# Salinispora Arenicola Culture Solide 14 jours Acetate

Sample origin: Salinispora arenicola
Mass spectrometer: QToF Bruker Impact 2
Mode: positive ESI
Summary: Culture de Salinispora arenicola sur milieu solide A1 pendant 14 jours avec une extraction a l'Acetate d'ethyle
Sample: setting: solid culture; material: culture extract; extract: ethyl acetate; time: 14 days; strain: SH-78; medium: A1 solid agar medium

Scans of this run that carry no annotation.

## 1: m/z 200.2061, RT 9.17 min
strong (>30%): 57.071 88.075 102.091 149.983
medium (5-30%): 55.054 56.049 58.073 71.087 72.937 81.068 95.085 100.075 107.088 107.951 107.972 109.100 111.121 116.106 125.001 129.069 130.121 131.975 142.147 146.962 153.959 158.154 177.979 181.118

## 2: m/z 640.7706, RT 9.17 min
strong (>30%): 45.033 59.049 87.044 89.060 101.060 103.076 133.086 177.112
medium (5-30%): 57.033 57.069 73.028 73.064 85.065 87.063 94.070 102.067 109.076 116.083 117.092 124.080 129.091 131.088 138.097 147.102 153.101 161.116 191.126 205.144

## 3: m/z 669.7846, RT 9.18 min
strong (>30%): 45.034 59.049 87.044 89.060 133.086 177.112
medium (5-30%): 57.033 73.028 73.065 85.065 87.062 87.080 101.060 102.068 103.075 109.076 116.085 117.091 124.081 129.091 131.089 147.101 153.102 173.116 182.122 191.127 205.143 235.153

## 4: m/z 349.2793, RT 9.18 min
strong (>30%): 331.261
medium (5-30%): 81.071 83.085 93.070 95.085 105.033 105.070 107.086 109.062 109.101 111.083 119.084 121.099 123.080 123.122 133.102 135.081 149.095 150.099 151.078 163.147 179.140 180.091 191.142 222.088 303.270 332.266 349.281

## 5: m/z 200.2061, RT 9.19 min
strong (>30%): 57.069 88.075 102.092
medium (5-30%): 55.055 69.069 74.059 83.085 85.100 89.083 90.948 97.064 97.099 109.979 114.093 115.056 115.982 116.108 131.977 133.988 135.120 143.077 144.149 146.958 149.986 150.964 153.953 155.089 177.977

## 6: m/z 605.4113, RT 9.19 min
strong (>30%): 45.034 59.049 89.059 133.086 147.101
medium (5-30%): 57.070 73.028 80.054 85.064 87.044 87.062 94.070 101.060 102.068 103.075 109.076 116.084 117.091 129.090 131.089 138.097 146.094 160.109 176.127 177.112 191.127 205.143 220.153

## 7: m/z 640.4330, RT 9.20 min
strong (>30%): 45.034 59.049 87.044 89.059 103.075 133.086 147.101 177.112
medium (5-30%): 57.034 73.029 85.064 87.062 101.059 102.067 109.076 111.081 116.084 117.090 124.081 129.090 131.089 138.096 153.102 160.109 161.117 180.105 182.123 191.128

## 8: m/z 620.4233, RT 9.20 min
strong (>30%): 45.034 59.049 89.060 133.086 147.102 177.112
medium (5-30%): 57.070 73.028 85.065 87.044 87.062 94.070 101.059 102.068 103.076 109.075 116.083 117.090 124.081 129.091 131.089 138.096 146.094 153.102 176.129 191.127 205.144 220.154

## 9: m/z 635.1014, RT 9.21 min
strong (>30%): 45.034 59.049 89.060 133.086 177.113
medium (5-30%): 57.070 73.028 85.064 87.044 87.062 94.070 101.059 102.067 103.075 109.076 117.091 124.081 129.091 131.089 147.101 153.102 160.109 173.116 176.129 191.127 220.154 221.136 264.179

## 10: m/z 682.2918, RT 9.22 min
strong (>30%): 123.081 151.075 179.107 272.054 586.244 604.257 664.277 665.280
medium (5-30%): 45.033 59.049 89.060 95.086 107.086 109.065 111.081 133.086 135.080 137.096 152.078 153.091 161.096 163.112 173.097 191.107 394.128 587.246 605.263 682.298

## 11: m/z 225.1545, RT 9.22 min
strong (>30%): 97.027 109.101 140.047
medium (5-30%): 55.053 67.055 79.056 81.031 81.068 82.048 83.087 91.054 95.013 95.051 105.006 105.045 105.070 109.064 111.046 112.053 113.060 127.037 133.066 141.050 143.081 145.111 153.054 175.180 181.090

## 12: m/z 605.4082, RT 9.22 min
strong (>30%): 45.034 59.049 89.059 133.086 177.113
medium (5-30%): 57.033 57.070 73.028 80.055 87.044 87.062 101.060 102.067 103.076 109.076 116.083 117.091 124.080 129.093 131.089 138.096 146.093 147.101 153.101 176.128 191.127 220.153 264.178

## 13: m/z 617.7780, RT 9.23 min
strong (>30%): 45.034 59.049 89.059 133.086 177.112
medium (5-30%): 57.070 71.086 73.028 80.054 85.101 87.044 87.062 101.060 102.068 103.076 109.076 117.091 124.080 131.088 146.094 147.101 168.107 175.134 176.128 191.128 220.155 221.137 264.181

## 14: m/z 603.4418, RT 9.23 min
strong (>30%): 45.033 59.049 89.059 102.068 117.090 133.086 177.112
medium (5-30%): 57.070 71.086 73.028 80.054 85.101 87.044 87.062 101.059 103.075 109.075 124.081 129.091 131.088 146.094 147.101 175.132 176.129 191.128 220.155 264.179 308.203

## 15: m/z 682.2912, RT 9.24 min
strong (>30%): 123.080 151.075 179.107 272.055 586.244 604.256 664.277 665.280
medium (5-30%): 45.034 59.049 89.060 95.086 107.086 109.066 111.081 133.086 135.080 137.095 152.079 153.091 161.096 163.112 173.096 175.112 191.106 394.128 587.254 605.258

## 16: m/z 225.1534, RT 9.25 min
strong (>30%): 140.046
medium (5-30%): 45.033 56.934 79.054 81.070 83.049 91.053 93.071 95.049 95.086 97.028 105.034 105.070 107.086 109.065 111.043 112.052 112.060 116.970 125.025 127.042 134.942 153.054 154.128 155.070 176.831 197.154 223.138

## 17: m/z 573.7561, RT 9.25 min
strong (>30%): 45.034 59.049 89.060 133.086 176.128 177.112
medium (5-30%): 57.070 71.085 73.029 80.055 85.101 87.044 87.062 101.060 102.068 103.075 109.076 116.082 117.092 124.081 129.091 131.088 138.097 147.102 175.132 191.128 220.154 308.206

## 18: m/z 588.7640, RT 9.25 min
strong (>30%): 45.034 59.049 89.059 117.090 133.086 177.113 220.153
medium (5-30%): 57.069 71.086 73.028 80.054 85.102 87.044 87.062 101.059 102.067 103.075 109.075 124.081 129.090 131.088 146.093 147.101 168.107 175.133 176.128 191.126 264.178

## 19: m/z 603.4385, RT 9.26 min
strong (>30%): 45.034 59.049 87.044 89.060 102.068 117.091 133.086 176.129 177.112 220.155
medium (5-30%): 57.070 73.029 80.055 85.102 87.061 101.060 103.075 109.075 116.083 124.080 129.090 146.094 147.101 168.107 175.134 191.128 264.179 308.207

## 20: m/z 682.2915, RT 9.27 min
strong (>30%): 45.033 59.049 89.060 95.085 123.080 133.086 151.075 179.107 272.054 586.245 604.257 664.277
medium (5-30%): 73.028 87.044 107.085 109.065 111.080 135.080 147.102 153.090 163.112 177.112 191.107 191.127 274.071 394.127 605.258 665.278

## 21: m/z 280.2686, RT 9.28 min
strong (>30%): 55.054 69.070 81.070 83.085 95.085 97.101 100.076 105.069 109.100 263.236
medium (5-30%): 67.054 79.052 83.090 91.055 93.068 105.032 114.090 119.082 121.100 123.117 133.104 137.131 147.117 149.131 161.132 219.211 243.192 245.231

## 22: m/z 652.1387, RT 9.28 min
strong (>30%): 45.033 59.049 89.059 117.091 133.086 177.112
medium (5-30%): 57.069 73.029 80.054 85.101 87.044 87.063 101.060 102.067 103.075 109.076 124.081 129.091 131.089 147.101 168.107 175.133 176.129 191.128 205.143 220.153 264.181 308.204

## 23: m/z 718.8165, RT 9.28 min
strong (>30%): 45.034 59.049 89.060 133.086 177.112
medium (5-30%): 73.029 85.065 87.044 87.063 87.080 101.059 102.068 103.075 109.075 116.083 117.091 129.090 131.088 131.106 147.101 153.102 160.110 165.102 173.117 187.114 191.129 205.144 235.152

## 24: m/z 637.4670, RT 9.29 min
strong (>30%): 45.034 57.070 59.049 89.060 117.091 133.086 177.112
medium (5-30%): 57.034 71.086 73.028 80.055 85.101 87.044 87.062 101.060 102.068 103.075 109.075 124.081 129.090 146.093 147.101 175.132 176.127 191.129 220.154 264.182 308.206

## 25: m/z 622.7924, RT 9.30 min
strong (>30%): 45.033 59.049 89.060 117.091 133.086 220.154
medium (5-30%): 57.033 57.070 71.085 73.028 85.101 87.044 101.059 102.068 103.076 109.075 146.094 147.102 175.132 176.128 177.092 177.112 191.126 233.175 260.715 264.181 308.208 394.127

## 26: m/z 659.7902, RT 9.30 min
strong (>30%): 45.034 59.049 87.044 89.060 101.060 103.075 133.086 147.101 177.112
medium (5-30%): 57.069 73.029 85.066 87.063 102.067 109.075 116.083 117.090 124.081 129.091 131.088 138.097 161.117 165.102 176.129 191.128 205.143 220.154 235.159

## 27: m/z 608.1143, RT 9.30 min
strong (>30%): 45.033 59.049 89.060 117.091 133.086 176.128 220.154 264.181
medium (5-30%): 57.069 71.085 73.028 85.101 87.044 99.116 102.068 103.076 124.081 129.090 131.088 138.096 147.102 167.119 175.132 177.112 191.129 260.716 308.205 352.231

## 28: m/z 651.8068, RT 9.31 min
strong (>30%): 45.034 57.070 59.049 89.059 117.091 133.085 177.112 220.154
medium (5-30%): 57.034 71.085 73.028 80.055 85.102 87.044 87.062 101.059 102.068 103.076 124.081 146.093 147.102 175.133 176.127 191.128 233.175 260.714 264.180 308.208

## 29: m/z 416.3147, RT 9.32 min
strong (>30%): 59.049 117.091
medium (5-30%): 57.033 99.081 108.086 115.075 151.076 155.080 175.133 230.116 233.174
weak (<5%): 77.038 87.044 91.054 100.084 105.033 109.026 117.070 169.157 176.139 212.128 257.777 289.201 348.036 362.127 386.207 414.190 414.207

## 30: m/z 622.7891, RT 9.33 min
strong (>30%): 45.034 57.070 59.049 89.060 117.091 133.086 176.128 177.111 220.154
medium (5-30%): 71.086 73.028 80.054 85.065 85.101 87.044 87.062 101.060 102.068 103.075 124.081 129.091 147.101 175.132 191.127 260.714 264.181 308.207 394.127

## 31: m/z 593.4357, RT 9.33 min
strong (>30%): 45.034 57.070 59.049 89.059 117.091 133.086 176.128 220.155
medium (5-30%): 57.034 71.086 73.028 80.054 85.101 87.044 87.063 101.059 102.068 103.075 109.076 124.080 131.088 146.095 147.101 175.133 177.112 191.126 264.181 308.208

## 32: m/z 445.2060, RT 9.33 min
strong (>30%): 81.070 95.086 249.052
medium (5-30%): 59.049 79.054 91.056 98.984 105.034 105.070 107.084 109.064 109.101 119.085 137.132 139.017 151.075 165.090 250.056 263.067
weak (<5%): 96.090 99.081 123.079 123.118 133.065 135.056 135.118 267.061 277.081

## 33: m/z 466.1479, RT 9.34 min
strong (>30%): 98.984 310.097 311.101 324.113 367.142
medium (5-30%): 59.049 83.085 255.135 268.098 269.109 271.033 282.103 297.145 309.102 312.108 325.120 339.098 352.108 368.143 368.158 388.108 389.076 390.083 406.124 410.148 416.104 423.135 423.143

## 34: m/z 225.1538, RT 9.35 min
strong (>30%): 91.054 95.049 97.029 140.047
medium (5-30%): 53.038 55.054 67.054 71.049 79.053 81.034 81.070 82.041 83.048 105.034 105.070 107.085 109.029 109.064 109.102 112.053 125.024 127.038 127.111 137.060 141.052 153.055 155.975 197.152

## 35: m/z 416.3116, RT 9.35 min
strong (>30%): 59.049 117.091
medium (5-30%): 57.033 99.080 115.075 175.133 230.117 233.174
weak (<5%): 60.053 97.064 105.072 107.084 112.076 118.097 133.062 157.125 169.157 176.136 176.147 231.123 233.188 249.054 252.097 254.142 264.122 371.184 414.198 414.212

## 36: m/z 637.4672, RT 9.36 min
strong (>30%): 45.034 59.049 87.044 89.060 102.068 117.091 133.087 176.128 177.112 220.154
medium (5-30%): 57.070 71.085 73.029 80.054 85.101 87.062 103.076 124.081 129.090 146.094 147.102 175.134 191.128 221.138 233.177 260.714 264.180 308.206

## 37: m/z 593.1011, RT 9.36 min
strong (>30%): 45.034 57.070 59.049 89.060 117.091 133.086 176.128 177.112 220.154
medium (5-30%): 57.034 71.086 73.028 85.101 87.044 101.059 102.068 103.075 124.081 131.089 146.094 147.101 153.102 168.108 175.133 191.129 260.715 264.182 308.204

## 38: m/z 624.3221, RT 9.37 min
strong (>30%): 45.033 57.070 59.049 89.060 109.101 117.091 133.086 151.075 176.128 220.154 310.108 588.299 606.309 624.315
medium (5-30%): 71.086 87.044 102.067 123.080 124.081 175.134 175.148 177.112 191.129 203.144 264.180 570.290 589.302 607.319

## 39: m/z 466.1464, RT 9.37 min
strong (>30%): 310.096 466.141
medium (5-30%): 97.101 98.983 127.040 169.084 255.134 255.141 268.102 269.101 269.113 297.145 298.153 309.099 311.108 312.106 312.117 324.111 325.126 352.112 367.146 388.097 391.060 401.085 406.115 410.151 416.107 423.132

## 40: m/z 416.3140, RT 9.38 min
strong (>30%): 59.049 117.091
medium (5-30%): 57.032 105.033 111.087 118.093 144.046 151.077 169.160 175.132 202.123 230.116 233.173 233.192 282.167 309.240
weak (<5%): 99.080 108.050 108.084 115.072 115.082 137.063 176.134 202.088 206.117 249.057 349.276 402.155

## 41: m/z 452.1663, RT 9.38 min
strong (>30%): 321.101 364.107
medium (5-30%): 89.063 268.103 269.115 293.106 294.112 322.105 337.116 351.115 365.123 366.106 394.118 409.155 409.185 410.154
weak (<5%): 169.082 176.079 242.092 266.128 269.101 295.095 336.132 338.136 367.144 367.154 395.124 395.142

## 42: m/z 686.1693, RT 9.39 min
strong (>30%): 45.034 57.070 59.049 89.060 117.091 133.086 175.133 176.128 177.113 220.154
medium (5-30%): 71.085 73.028 73.065 80.054 85.101 87.044 101.060 102.068 103.075 124.081 129.091 146.094 147.102 233.176 260.713 264.180 282.727 308.206

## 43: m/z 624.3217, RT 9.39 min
strong (>30%): 45.034 57.070 59.049 89.060 95.086 109.101 117.091 133.085 151.075 220.154 310.106 570.284 588.298 589.299 606.306 624.316
medium (5-30%): 71.085 85.101 107.085 123.080 163.112 175.112 175.132 176.128 203.144 264.180 607.306 607.323

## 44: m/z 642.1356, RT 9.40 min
strong (>30%): 45.033 57.070 59.049 89.059 117.091 133.086 175.132 176.128 220.153 264.179
medium (5-30%): 57.033 71.086 73.029 85.101 87.044 99.117 101.059 102.068 103.075 114.091 124.081 146.093 177.112 233.174 260.714 282.728 308.206 352.229

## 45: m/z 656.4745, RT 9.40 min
strong (>30%): 45.034 57.070 59.049 89.060 117.091 133.086 175.132 176.129 177.111 220.153
medium (5-30%): 57.033 71.085 73.028 73.064 85.101 87.044 99.117 102.068 124.081 129.091 146.093 147.102 191.128 233.173 260.714 264.180 282.726 308.208

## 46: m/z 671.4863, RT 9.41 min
strong (>30%): 45.034 57.070 59.049 89.060 117.091 133.086 176.129 220.154
medium (5-30%): 57.033 71.086 73.029 73.064 80.054 85.101 87.044 101.059 102.067 103.076 124.081 147.101 175.133 177.113 191.127 233.176 260.714 264.180 282.729 308.204

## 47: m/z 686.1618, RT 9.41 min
strong (>30%): 45.034 57.070 59.049 89.060 117.091 133.085 176.128 177.112 220.153
medium (5-30%): 57.033 71.086 73.028 73.065 85.101 87.044 102.068 103.075 124.081 129.090 146.093 147.101 175.132 191.126 233.174 260.714 264.178 282.726 308.206

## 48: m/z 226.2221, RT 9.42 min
strong (>30%): 55.054 57.070 69.070 81.069 83.085 86.059 93.069 95.085 97.064 97.101 100.076 107.086 109.100 111.081 111.116 114.091 121.101 135.116 191.181
medium (5-30%): 56.058 79.054 86.096 91.054 128.108 139.112 142.129 209.186 209.192

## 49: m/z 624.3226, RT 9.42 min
strong (>30%): 45.034 57.070 59.049 71.086 85.101 89.059 117.091 133.085 151.076 176.127 220.155 310.107 588.298 606.311 624.319
medium (5-30%): 73.029 87.044 95.086 109.101 123.081 175.145 177.111 203.143 264.181 308.206 570.285 589.302 607.308

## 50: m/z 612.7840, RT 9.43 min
strong (>30%): 45.033 57.070 59.049 89.060 117.091 133.086 175.133 176.128 220.155 264.179
medium (5-30%): 57.033 71.085 73.028 85.101 87.043 99.117 101.060 102.068 103.075 114.091 124.081 147.101 177.113 217.191 233.174 260.715 308.205 352.233

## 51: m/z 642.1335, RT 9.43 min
strong (>30%): 45.034 57.070 59.049 89.059 117.091 133.086 176.127 220.153
medium (5-30%): 57.033 71.085 73.028 85.101 87.044 99.117 102.067 103.075 129.090 147.102 175.132 177.112 191.127 233.175 239.202 260.714 264.180 282.727 308.206 352.229
